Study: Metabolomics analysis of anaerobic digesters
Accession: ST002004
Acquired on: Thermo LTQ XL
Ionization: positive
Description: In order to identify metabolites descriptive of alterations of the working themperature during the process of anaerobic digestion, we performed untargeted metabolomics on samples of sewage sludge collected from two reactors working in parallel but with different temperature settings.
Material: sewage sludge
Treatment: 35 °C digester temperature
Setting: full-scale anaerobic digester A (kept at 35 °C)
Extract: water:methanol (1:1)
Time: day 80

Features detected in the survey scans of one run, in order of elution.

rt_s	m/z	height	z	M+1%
187	273.084	1.4e4	-	-
187	268.111	7.8e3	-	-
189	59.060	2.0e5	-	-
189	69.044	1.7e5	-	-
189	138.042	2.8e4	-	-
189	136.061	3.7e5	-	-
189	252.113	8.6e3	-	-
190	59.060	2.0e5	-	-
190	136.999	9.7e3	-	-
190	137.092	9.6e3	-	-
191	88.075	3.1e5	-	-
191	166.974	8.1e3	-	-
193	137.043	4.3e4	-	-
194	340.047	8.4e3	-	-
195	287.116	4.8e4	-	-
196	154.086	1.1e4	-	-
199	79.989	3.9e5	-	-
199	136.061	3.9e5	-	-
201	268.099	1.2e4	-	-
201	69.044	2.3e5	1	3
201	59.060	2.0e5	-	-
201	163.017	2.4e4	-	-
201	475.325	8.7e3	-	-
201	275.075	8.3e3	-	-
202	64.015	2.6e5	-	-
202	164.110	1.2e5	1	7
202	217.154	8.4e3	-	-
203	60.044	3.0e5	-	-
203	137.064	1.6e4	-	-
204	291.048	4.4e4	1	11
204	272.100	1.4e4	-	-
204	136.999	9.0e3	-	-
205	141.032	1.1e4	-	-
205	454.348	9.2e3	-	-
206	365.156	8.3e3	-	-
207	81.044	8.4e3	-	-
208	59.060	2.3e5	-	-
208	137.068	8.0e3	-	-
209	253.093	1.7e5	-	-
209	81.987	2.6e4	-	-
209	124.086	1.0e4	-	-
213	64.015	2.6e5	-	-
213	69.044	2.4e5	-	-
213	254.096	1.5e4	-	-
213	286.107	9.8e3	-	-
214	60.044	3.3e5	-	-
214	505.177	8.7e3	-	-
214	203.139	1.2e4	-	-
215	88.075	3.3e5	-	-
215	164.110	1.3e5	-	-
215	350.326	8.8e3	-	-
216	311.146	1.4e4	-	-
216	340.161	8.1e3	-	-
217	235.082	7.7e3	-	-
218	137.041	1.3e4	-	-
218	114.091	1.2e4	-	-
221	64.015	2.3e5	-	-
221	356.041	1.5e4	-	-
221	165.113	8.1e3	-	-
222	60.044	3.1e5	-	-
223	59.060	2.0e5	-	-
223	286.119	1.4e4	-	-
223	359.069	1.1e4	-	-
223	388.147	1.0e4	-	-
223	105.042	9.9e3	-	-
224	408.368	1.0e4	-	-
226	60.044	3.1e5	-	-
227	302.305	2.6e4	-	-
227	438.380	8.3e3	-	-
228	83.060	2.8e4	-	-
228	64.015	2.6e5	-	-
228	114.091	9.7e3	-	-
229	59.060	2.0e5	-	-
230	225.054	5.9e4	-	-
230	113.070	8.0e3	-	-
231	199.180	9.7e3	-	-
232	118.086	1.2e4	-	-
232	378.148	9.3e3	-	-
232	175.001	7.9e3	-	-
234	111.066	4.0e4	-	-
236	137.043	2.7e4	-	-
237	327.201	1.6e4	-	-
237	117.066	7.9e3	-	-
239	111.066	3.5e4	-	-
239	246.206	1.3e4	-	-
240	59.060	2.1e5	-	-
241	88.075	3.5e5	-	-
241	344.227	7.8e4	1	16
245	60.044	3.3e5	-	-
246	64.015	3.0e5	-	-
246	377.145	4.3e4	-	-
247	60.044	2.9e5	-	-
247	177.032	3.7e4	-	-
247	365.157	1.3e4	-	-
247	124.086	1.0e4	-	-
248	269.088	2.0e5	1	9
248	286.108	1.1e4	-	-
248	89.079	8.7e3	-	-
249	99.055	1.0e4	-	-
250	136.061	1.6e5	-	-
250	164.037	1.9e4	-	-
250	213.054	1.5e4	-	-
250	397.294	1.0e4	-	-
252	286.105	7.7e3	-	-
253	151.096	1.4e4	-	-
253	318.300	9.2e3	-	-
254	88.075	3.7e5	-	-
254	69.044	1.8e5	-	-
255	59.060	1.9e5	1	1
255	83.060	2.5e4	-	-
255	105.042	8.2e3	-	-
256	69.044	1.9e5	-	-
257	269.107	8.4e3	-	-
261	64.015	2.6e5	-	-
261	287.116	5.5e4	-	-
262	60.044	3.3e5	-	-
262	244.190	8.1e4	1	11
262	300.052	1.7e4	-	-
263	59.060	2.4e5	-	-
263	226.180	2.4e4	1	13
264	114.091	1.4e4	-	-
266	60.044	3.4e5	-	-
266	159.043	1.2e5	-	-
266	137.043	1.6e4	-	-
266	123.092	1.2e4	-	-
267	193.143	8.6e3	-	-
267	286.107	8.3e3	-	-
268	242.113	3.5e4	-	-
268	230.175	1.5e4	-	-
268	212.164	9.1e3	-	-
268	88.075	3.5e5	-	-
268	126.066	4.2e4	-	-
269	389.257	1.0e4	-	-
269	112.050	7.9e3	-	-
270	139.050	1.9e4	-	-
271	391.284	9.9e3	-	-
271	452.393	7.6e3	-	-
272	60.044	3.3e5	-	-
274	88.075	3.5e5	-	-
274	69.044	2.1e5	-	-
274	141.065	1.0e4	-	-
275	171.149	5.3e4	-	-
277	283.026	1.0e4	-	-
278	111.066	1.9e4	-	-
278	496.420	9.0e3	-	-
278	333.263	8.4e3	-	-
279	60.044	3.2e5	-	-
279	165.113	1.2e4	-	-
279	81.044	9.3e3	-	-
280	242.080	3.6e4	-	-
280	274.279	1.4e4	-	-
280	274.267	1.2e4	-	-
281	60.044	3.0e5	-	-
281	266.088	8.6e3	-	-
282	179.972	1.4e4	-	-
283	259.107	1.6e4	-	-
283	137.048	1.1e4	-	-
284	144.982	1.3e5	-	-
284	101.071	5.1e4	-	-
285	60.044	3.7e5	-	-
285	69.044	2.4e5	-	-
285	59.060	2.1e5	1	2
285	142.016	5.2e4	-	-
286	164.110	1.6e5	-	-
286	74.096	4.3e4	-	-
286	276.280	1.2e4	-	-
287	409.183	8.5e3	-	-
288	88.075	3.4e5	-	-
288	287.116	6.1e4	-	-
288	284.098	9.3e3	-	-
289	372.036	8.4e3	-	-
289	207.043	8.0e3	-	-
291	64.015	3.5e5	-	-
291	59.060	2.3e5	-	-
291	159.043	9.4e4	-	-
291	152.959	9.4e3	-	-
291	288.117	8.1e3	-	-
291	210.079	7.6e3	-	-
292	307.043	2.4e4	-	-
292	112.050	1.0e4	-	-
293	60.044	3.1e5	1	2
293	274.267	1.9e4	-	-
294	143.081	1.4e4	-	-
294	286.106	8.2e3	-	-
296	64.015	3.3e5	-	-
296	274.260	9.2e3	-	-
297	318.300	9.2e3	-	-
298	88.075	3.0e5	-	-
298	103.955	8.4e3	-	-
299	287.116	6.4e4	-	-
299	111.066	1.1e4	-	-
302	59.060	2.3e5	1	1
302	69.044	2.1e5	-	-
302	114.091	1.2e4	-	-
302	112.050	1.0e4	-	-
303	60.044	3.4e5	-	-
304	165.113	1.0e4	-	-
305	129.065	1.2e4	-	-
307	274.267	3.2e4	-	-
307	118.086	1.5e4	-	-
307	152.959	1.4e4	-	-
307	288.117	9.7e3	-	-
307	279.158	9.3e3	-	-
307	358.368	8.1e3	-	-
307	452.394	7.9e3	-	-
307	397.294	9.3e3	-	-
308	161.091	2.4e4	-	-
308	274.260	1.0e4	-	-
309	59.060	2.8e5	-	-
309	276.280	2.7e4	-	-
309	274.261	1.0e4	-	-
309	81.044	7.8e3	-	-
310	112.050	1.9e4	-	-
310	130.159	1.2e4	-	-
310	415.324	1.0e4	-	-
310	126.066	8.8e3	-	-
311	388.254	5.9e4	-	-
311	286.107	1.1e4	-	-
312	268.098	1.2e4	-	-
312	286.108	1.0e4	-	-
312	274.289	9.8e3	-	-
313	64.015	3.4e5	-	-
313	303.252	1.1e4	-	-
313	213.054	8.9e3	-	-
314	409.184	1.2e4	-	-
315	59.060	2.8e5	-	-
315	124.087	8.9e3	-	-
316	88.075	2.8e5	-	-
316	175.107	1.7e4	-	-
316	482.404	1.4e4	-	-
317	64.015	4.1e5	-	-
318	274.268	2.7e4	-	-
318	570.456	8.1e3	-	-
320	123.092	1.1e4	-	-
320	228.195	1.0e4	-	-
320	112.896	8.8e3	-	-
321	274.279	4.1e4	-	-
321	274.266	2.4e4	-	-
321	251.077	1.0e4	-	-
322	263.009	1.4e4	-	-
323	60.044	3.4e5	-	-
323	83.060	2.8e4	-	-
324	59.060	3.3e5	-	-
324	370.331	1.4e4	-	-
324	96.921	9.4e3	-	-
325	105.042	1.6e4	-	-
325	325.072	9.3e3	-	-
325	424.362	7.8e3	-	-
326	370.295	4.6e4	-	-
327	414.321	4.7e4	-	-
327	274.280	3.6e4	-	-
327	274.268	2.5e4	-	-
327	286.106	1.8e4	-	-
327	79.988	1.5e4	-	-
327	503.376	1.2e4	-	-
327	267.172	1.2e4	-	-
327	504.330	1.1e4	-	-
327	175.107	1.1e4	-	-
327	288.117	1.1e4	-	-
327	468.388	8.7e3	-	-
327	275.271	8.7e3	-	-
327	438.381	8.5e3	-	-
327	64.015	4.0e5	1	2
327	274.263	1.3e4	-	-
327	89.079	9.6e3	-	-
327	113.045	9.3e3	-	-
328	112.050	2.3e5	-	-
330	164.110	4.1e5	-	-
330	144.982	3.3e5	1	3
330	200.902	1.7e4	-	-
330	198.922	1.0e4	-	-
331	287.116	1.1e5	1	7
331	177.032	4.2e4	-	-
331	570.456	7.7e3	-	-
332	269.080	5.1e4	-	-
332	386.238	2.7e4	-	-
332	145.097	1.8e4	-	-
332	350.290	1.5e4	-	-
332	325.073	1.4e4	-	-
332	131.081	9.5e3	-	-
332	81.044	8.5e3	-	-
333	288.110	7.7e4	-	-
333	515.243	6.0e4	1	30
333	333.263	1.5e4	-	-
333	415.325	1.1e4	-	-
333	455.349	1.1e4	-	-
333	286.123	1.1e4	-	-
333	258.242	1.0e4	-	-
333	371.219	1.0e4	-	-
333	371.298	1.0e4	-	-
333	368.028	8.2e3	-	-
333	165.110	8.0e3	-	-
334	114.091	1.6e4	-	-
334	205.118	1.1e4	-	-
334	104.992	1.1e4	-	-
334	373.350	7.9e3	-	-
335	88.075	2.6e5	-	-
335	69.044	2.4e5	-	-
335	81.987	5.9e4	-	-
335	251.069	1.5e4	-	-
335	526.430	1.4e4	-	-
336	286.107	1.8e4	-	-
336	181.028	1.6e4	-	-
336	307.036	1.2e4	-	-
336	387.241	7.7e3	-	-
337	274.280	3.0e4	-	-
337	252.110	1.1e4	-	-
337	166.072	9.1e3	-	-
337	270.083	8.1e3	-	-
337	364.091	7.9e3	-	-
337	60.044	3.2e5	-	-
337	88.075	2.7e5	-	-
337	69.044	2.6e5	-	-
337	83.060	4.0e4	-	-
338	95.024	8.5e3	-	-
339	404.249	2.1e4	-	-
339	152.959	1.5e4	-	-
339	168.933	9.6e3	-	-
341	146.980	1.2e5	-	-
341	80.993	1.4e4	-	-
341	269.106	1.2e4	-	-
341	326.066	1.0e4	-	-
342	111.066	3.9e4	-	-
342	274.281	2.1e4	-	-
342	433.283	1.2e4	-	-
343	60.044	3.2e5	1	2
343	83.060	3.1e4	-	-
343	105.042	2.1e4	-	-
343	512.415	1.1e4	-	-
343	228.196	7.8e3	-	-
344	318.300	8.2e4	-	-
344	289.113	1.1e4	-	-
346	286.120	2.1e4	-	-
346	277.960	1.0e4	-	-
347	144.982	4.1e5	1	2
347	287.116	1.1e5	-	-
347	235.913	1.9e4	-	-
347	112.895	1.6e4	-	-
347	149.022	8.5e3	-	-
347	181.028	1.9e4	-	-
347	319.303	1.8e4	-	-
347	184.928	9.5e3	-	-
347	199.180	8.7e3	-	-
347	452.394	8.2e3	-	-
348	69.044	3.0e5	1	3
351	513.203	2.5e4	-	-
351	553.209	1.2e4	-	-
352	432.280	6.4e4	-	-
352	233.914	2.3e4	-	-
352	268.097	2.3e4	-	-
352	166.097	7.8e3	-	-
353	69.044	2.5e5	-	-
354	408.332	1.5e4	-	-
354	228.093	9.0e3	-	-
354	81.520	8.5e3	-	-
355	104.992	1.8e4	-	-
355	103.955	1.2e4	-	-
355	244.263	9.4e3	-	-
355	112.054	9.1e3	-	-
355	413.287	8.5e3	-	-
356	165.109	2.7e4	-	-
356	260.933	1.2e4	-	-
357	268.104	3.4e5	-	-
357	113.053	3.6e4	-	-
357	113.070	2.0e4	-	-
357	96.921	1.4e4	-	-
357	300.965	1.2e4	-	-
357	326.067	1.1e4	-	-
357	371.052	1.1e4	-	-
357	288.117	9.9e3	-	-
357	307.036	8.9e3	-	-
357	372.347	2.5e4	-	-
357	112.048	2.4e4	-	-
357	339.141	2.3e4	-	-
357	182.948	2.3e4	-	-
357	453.209	1.8e4	-	-
358	112.895	2.3e4	-	-
358	166.974	1.3e4	-	-
358	105.042	1.1e4	-	-
359	266.053	4.6e4	-	-
359	246.242	2.4e4	-	-
359	326.067	9.1e3	-	-
360	140.001	2.3e4	-	-
360	325.073	1.5e4	-	-
360	397.294	1.0e4	-	-
360	205.874	7.6e3	-	-
361	81.988	3.2e4	-	-
361	152.959	1.0e4	-	-
361	168.933	8.7e3	-	-
362	111.066	3.4e4	-	-
362	405.332	1.1e4	-	-
362	252.109	8.1e3	-	-
363	229.101	4.3e4	-	-
363	364.305	2.1e4	-	-
363	198.922	7.7e3	-	-
365	269.107	2.3e4	-	-
365	385.235	1.7e4	-	-
365	114.091	1.4e4	-	-
366	165.109	2.5e4	-	-
366	379.147	9.2e3	-	-
